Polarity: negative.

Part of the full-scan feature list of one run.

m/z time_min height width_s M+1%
137.008 9.32 4.4e1 7 -
125.874 9.60 4.1e1 24 -
115.923 9.85 5.0e1 5 -
115.921 11.09 5.9e1 139 -
265.147 11.42 6.9e1 9 -
265.150 11.53 7.9e1 10 13
265.153 11.68 5.6e1 6 -
265.150 11.81 6.3e1 8 -
265.148 11.86 5.5e1 6 -
100.932 12.35 3.9e1 12 -
100.930 12.49 4.3e1 4 -
311.170 12.56 5.2e1 12 -
485.281 12.65 4.2e1 6 -
311.168 12.67 5.0e1 12 -
311.173 12.83 4.6e1 3 -
311.170 12.93 4.5e1 11 27
485.285 12.99 5.7e1 23 -
311.174 13.11 4.2e1 5 -
485.285 13.23 7.0e1 35 32
117.929 13.31 4.1e1 38 -
485.290 13.45 5.6e1 7 -
100.933 13.49 5.1e1 56 -
100.931 13.68 4.9e1 4 -
100.935 13.84 5.0e1 5 -
134.895 14.11 4.9e1 25 -
117.927 14.40 4.0e1 25 -
405.268 14.44 4.3e1 7 -
325.186 14.49 5.1e1 27 -
405.270 14.55 3.9e1 3 -
134.893 14.60 5.3e1 4 -
134.895 14.62 6.3e1 28 -
134.897 14.71 7.2e1 7 -
200.858 14.93 4.6e1 9 -
200.856 15.03 5.0e1 5 -
293.179 15.09 4.2e1 5 -
216.856 15.10 4.3e1 10 -
199.853 15.12 8.3e1 14 -
216.857 15.20 4.1e1 3 -
395.258 15.22 5.3e1 9 -
293.182 15.31 4.0e1 23 -
591.259 15.32 6.5e1 7 -
116.924 15.33 3.8e2 115 -
144.922 15.33 5.2e1 15 -
216.854 15.35 5.7e1 15 -
405.268 15.36 1.2e2 31 -
136.893 15.38 4.1e1 24 -
406.270 15.38 4.1e1 13 -
199.852 15.39 8.7e1 10 -
114.936 15.41 4.1e1 24 -
795.527 15.42 4.8e1 11 -
125.929 15.46 5.1e1 64 -
199.850 15.50 8.7e1 8 -
405.272 15.56 1.3e2 12 -
144.925 15.57 5.3e1 6 -
293.177 15.64 4.5e1 9 16
117.927 15.64 9.2e1 81 -
199.851 15.66 9.8e1 9 -
101.931 15.73 4.3e1 23 -
199.852 15.75 9.2e1 16 -
960.594 15.76 1.1e2 18 -
913.586 15.76 5.1e1 4 -
961.604 15.80 4.2e1 8 -
216.854 15.80 5.1e1 20 -
959.593 15.81 1.9e2 17 -
293.179 15.81 4.2e1 6 -
144.925 15.82 4.7e1 12 -
405.268 15.86 1.4e2 31 -
913.595 15.86 4.9e1 5 -
216.857 15.89 4.6e1 4 -
101.931 15.89 4.2e1 10 -
467.317 15.95 1.5e2 7 35
199.852 16.03 1.0e2 29 -
325.188 16.07 4.4e1 8 -
113.926 16.13 4.4e1 38 -
405.270 16.14 1.4e2 8 -
573.433 16.21 4.4e1 3 -
714.552 16.25 4.1e1 6 -
683.504 16.29 2.7e2 11 47
405.268 16.31 1.3e2 7 28
200.858 16.31 1.2e2 74 -
805.626 16.31 4.3e1 6 -
605.276 16.35 2.8e2 4 46
637.267 16.35 1.0e2 4 -
144.924 16.35 4.6e1 40 -
654.266 16.35 4.1e1 4 -
572.431 16.36 3.1e2 15 45
953.542 16.41 1.7e2 4 59
881.484 16.41 5.4e1 4 -
496.313 16.44 6.4e1 6 -
495.313 16.45 1.9e2 5 35
805.632 16.45 4.5e1 5 -
757.416 16.47 4.5e1 3 -
293.181 16.48 3.9e1 10 -
406.271 16.49 4.3e1 14 -
613.459 16.49 4.0e1 5 -
405.271 16.55 1.2e2 13 -
805.616 16.56 5.2e1 5 -
117.926 16.57 5.2e1 4 -
451.318 16.58 9.2e2 5 37
199.854 16.59 5.5e1 4 -
200.855 16.60 9.2e1 11 -
467.343 16.63 8.0e1 3 -
495.323 16.63 4.6e1 10 -
117.922 16.65 5.0e1 5 -
806.629 16.69 4.1e1 7 -
144.922 16.73 4.1e1 8 -
806.621 16.74 3.9e1 16 -
805.622 16.77 7.3e1 10 -
405.269 16.79 1.2e2 12 -
697.509 16.83 4.5e1 6 -
683.504 16.84 4.7e1 25 -
101.931 16.86 5.0e1 28 -
805.621 16.87 7.1e1 12 62
437.341 16.90 4.9e2 4 35
405.272 16.92 1.3e2 4 -
234.819 16.94 4.7e1 4 -
117.925 16.95 5.5e1 23 -
791.487 16.98 5.5e3 4 44
719.435 16.98 9.2e2 4 46
745.488 16.98 3.3e2 4 49
639.377 16.98 1.5e2 4 -
808.482 16.98 9.1e1 4 -
613.327 16.98 6.4e1 4 47
277.220 16.98 5.3e1 4 -
513.318 16.98 5.1e1 4 -
737.353 16.98 5.0e1 4 -
485.282 16.98 4.2e1 3 -
679.403 16.99 7.3e2 4 36
685.379 16.99 4.0e2 4 35
781.464 16.99 3.7e2 4 49
1537.997 16.99 6.2e1 2 95
653.366 16.99 5.6e1 5 -
837.498 16.99 4.3e1 3 45
112.985 17.00 1.4e2 98 -
755.410 17.00 5.7e1 6 -
655.368 17.00 5.1e1 4 -
979.560 17.01 4.9e1 4 -
495.346 17.03 1.0e2 4 -
572.425 17.04 4.5e1 8 34
981.576 17.05 2.0e2 7 63
465.332 17.06 1.6e3 3 36
113.927 17.06 5.1e1 50 -
971.558 17.06 4.9e1 6 -
218.829 17.06 4.6e1 4 -
935.579 17.06 4.4e1 5 67
200.857 17.06 1.2e2 37 -
199.851 17.06 1.1e2 22 -
136.891 17.06 9.9e1 7 -
144.922 17.06 5.4e1 12 -
101.933 17.06 5.3e1 22 -
218.825 17.06 5.2e1 26 -
935.565 17.07 4.3e1 7 68
699.511 17.07 4.2e1 5 -
479.318 17.08 2.2e2 4 -
480.327 17.08 9.0e1 4 -
909.509 17.08 5.8e1 5 -
909.524 17.09 6.8e1 10 45
869.478 17.09 4.7e1 9 -
983.586 17.09 4.4e1 4 -
805.615 17.10 8.6e1 11 -
697.515 17.10 7.6e1 9 -
117.925 17.10 6.1e1 42 -
113.926 17.10 5.3e1 10 -
481.332 17.16 3.4e2 7 39
406.269 17.16 4.1e1 3 -
144.923 17.18 5.6e1 28 -
451.354 17.19 5.9e2 3 35
806.625 17.22 6.6e1 31 -
466.336 17.24 5.8e1 7 -
406.273 17.25 4.5e1 27 -
479.352 17.26 1.5e2 3 23
234.819 17.26 6.3e1 26 -
669.521 17.27 2.5e2 8 52
135.895 17.28 4.3e1 36 -
201.854 17.29 4.1e1 5 -
100.931 17.32 2.6e2 159 -
481.331 17.34 6.9e1 9 -
798.549 17.36 4.2e1 6 -
683.505 17.37 4.1e1 13 47
797.542 17.39 8.5e1 4 -
697.512 17.39 8.3e1 5 55
697.522 17.39 7.9e1 5 -
199.849 17.43 7.6e1 7 -
793.508 17.44 1.2e2 4 52
467.319 17.44 6.0e1 7 44
451.346 17.45 6.0e1 7 -
809.496 17.48 1.9e2 3 44
773.523 17.48 8.4e1 4 52
819.523 17.49 1.3e3 3 53
747.466 17.49 2.6e2 3 48
707.437 17.49 2.0e2 3 44
713.411 17.49 1.3e2 4 -
836.501 17.49 4.2e1 2 -
805.623 17.51 9.9e1 46 60
136.892 17.52 1.2e2 42 -
199.852 17.53 8.1e1 3 -
134.893 17.55 2.7e2 48 -
234.821 17.55 6.3e1 3 -
806.620 17.56 5.7e1 5 -
669.491 17.57 1.6e2 6 40
199.848 17.57 6.7e1 3 -
806.631 17.57 5.8e1 5 -
221.803 17.59 4.1e1 3 -
123.903 17.61 7.1e1 7 -
114.937 17.61 7.1e1 7 -
465.342 17.61 6.9e1 5 -
214.833 17.61 5.5e1 5 -
125.902 17.62 6.9e1 4 -
223.805 17.62 4.8e1 5 -
405.268 17.64 2.4e2 47 27
132.869 17.64 6.2e1 14 -
529.427 17.65 4.8e1 5 40
805.615 17.67 9.3e1 9 -
807.628 17.67 4.6e1 15 -
465.335 17.70 4.8e1 6 -
697.483 17.71 3.1e2 5 52
199.852 17.71 6.3e1 10 -
719.459 17.71 5.2e1 4 69
613.427 17.73 4.4e1 7 -
451.337 17.74 4.5e1 4 -
144.924 17.78 6.1e1 16 -
199.850 17.81 4.7e1 5 -
102.911 17.82 4.5e2 2 -
104.909 17.82 3.1e2 2 -
148.900 17.82 2.7e2 2 -
158.931 17.82 1.8e2 2 -
488.717 17.82 1.5e2 2 -
730.599 17.82 9.8e1 3 -
839.524 17.82 8.1e1 4 -
178.864 17.83 5.0e2 2 -
182.860 17.83 4.3e2 2 -
136.871 17.83 4.3e2 2 -
138.869 17.83 3.3e2 3 -
145.929 17.83 6.9e1 4 -
170.832 17.83 6.1e2 3 -
168.837 17.83 4.3e2 3 -
174.830 17.83 2.9e2 2 -
115.921 17.84 1.2e2 2 -
102.949 17.84 1.0e2 2 -
100.932 17.84 6.6e1 3 -
173.872 17.84 6.4e1 2 -
206.829 17.84 5.4e1 6 -
129.873 17.85 4.3e1 8 -
116.927 17.86 2.0e2 6 -
125.874 17.86 1.7e2 7 -
241.795 17.87 9.8e1 3 -
198.812 17.87 8.3e1 2 -
312.741 17.87 5.4e1 4 -
163.844 17.87 5.2e1 2 -
201.802 17.88 2.8e2 3 -
193.818 17.88 1.4e2 2 -
269.741 17.88 1.0e2 3 -
304.709 17.88 9.0e1 2 -
314.737 17.88 6.7e1 3 -
160.838 17.89 7.1e2 4 -
162.836 17.89 7.0e2 3 -
164.836 17.89 2.6e2 4 -
141.870 17.89 7.5e1 5 -
279.768 17.89 5.8e1 4 -
176.837 17.89 5.5e1 4 -
143.866 17.89 5.0e1 6 -
127.872 17.90 1.1e2 6 -
128.879 17.90 7.6e1 7 -
207.836 17.90 5.2e1 7 -
126.883 17.91 8.6e1 8 -
297.829 17.92 5.6e1 5 -
136.872 17.94 4.2e1 6 -
170.832 17.94 7.7e1 2 -
136.910 17.94 7.0e1 9 -
180.900 17.95 7.4e1 10 -
334.798 17.95 5.0e1 4 -
560.677 17.95 4.3e1 6 -
379.781 17.95 4.0e1 5 -
352.853 17.98 6.8e1 5 -
541.705 17.99 5.9e1 8 -
671.642 17.99 4.2e1 6 -
263.866 18.00 1.2e2 12 -
218.868 18.00 6.6e1 16 -
453.787 18.00 6.0e1 11 -
336.856 18.00 4.5e1 4 -
102.949 18.00 1.5e2 22 -
307.857 18.00 1.1e2 17 -
263.867 18.00 1.1e2 7 -
217.863 18.00 9.1e1 8 -
173.871 18.00 7.8e1 26 -
469.780 18.00 6.1e1 7 -
424.780 18.01 4.9e1 12 -
190.928 18.02 1.5e2 18 -
146.938 18.03 1.2e2 12 -
570.706 18.03 7.7e1 8 -
262.857 18.05 8.1e1 14 -
145.932 18.05 4.7e1 13 -
525.716 18.07 4.1e1 5 -
570.715 18.08 6.4e1 7 -
262.861 18.09 7.7e1 7 -
146.939 18.18 6.7e1 16 -
263.870 18.18 6.3e1 3 -
190.929 18.41 4.7e1 16 -
102.950 18.66 4.4e1 23 -
137.009 18.86 5.0e1 80 -
